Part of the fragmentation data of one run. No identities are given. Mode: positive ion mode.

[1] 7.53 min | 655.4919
276.2181	1
529.3476	1
655.4916	100

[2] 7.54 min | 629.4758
254.2365	1
276.2185	2
281.2350	5
374.2593	3
375.2697	1
402.3640	2
503.3400	1
626.4772	19
627.4844	11
629.4756	100

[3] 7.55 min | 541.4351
198.0600	32
199.0682	14
206.0998	19
227.1020	100
228.1061	17
259.1671	30
496.4109	11
497.4107	11
539.4552	14
541.4324	45

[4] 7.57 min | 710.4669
338.2964	15
362.2983	8
398.2757	100
399.2782	29
400.2738	29
401.2772	7
674.4892	63
675.4923	28
676.4872	21
677.4890	7

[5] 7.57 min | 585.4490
237.0971	1
251.1822	1
281.2378	2
305.1645	1
319.2117	3
333.2319	1
459.3061	1
582.4683	1
583.4681	6
585.4476	100

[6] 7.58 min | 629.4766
105.0427	5
254.2340	7
263.1858	4
281.2348	9
355.0627	4
374.2581	7
400.2908	7
626.4763	46
627.4921	42
629.4766	100

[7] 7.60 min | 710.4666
338.2971	10
362.2967	7
398.2758	100
399.2785	24
400.2727	31
401.2773	5
674.4900	61
675.4933	25
676.4879	26
677.4906	7

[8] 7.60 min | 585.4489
281.2360	5
307.1793	1
319.2137	4
459.2998	2
558.0159	2
582.4813	3
583.2784	3
583.4158	1
583.4689	9
585.4474	100

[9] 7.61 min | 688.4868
338.2975	13
398.2764	100
399.2796	29
400.2738	24
434.2543	63
435.2566	19
436.2511	41
620.4767	14
656.4569	14
685.5406	14

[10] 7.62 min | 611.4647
485.3217	2
609.4892	1
611.4647	100

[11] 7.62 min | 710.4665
338.2965	7
362.2978	6
398.2756	100
399.2788	24
400.2733	31
401.2755	6
674.4899	54
675.4927	23
676.4889	24
677.4890	6

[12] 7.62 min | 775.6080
562.4459	7
593.2311	4
606.4368	5
653.2509	14
654.2564	4
655.2515	5
772.5737	4
773.5743	4
773.5981	4
775.6077	100

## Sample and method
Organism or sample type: Lyngbya sp.
Instrument: impact HD
Sample: extract: dichloromethane-methanol (2:1); setting: Puerto Rico; material: cyanobacterial biomass
Title: Moorena bouillonii extracts
Repository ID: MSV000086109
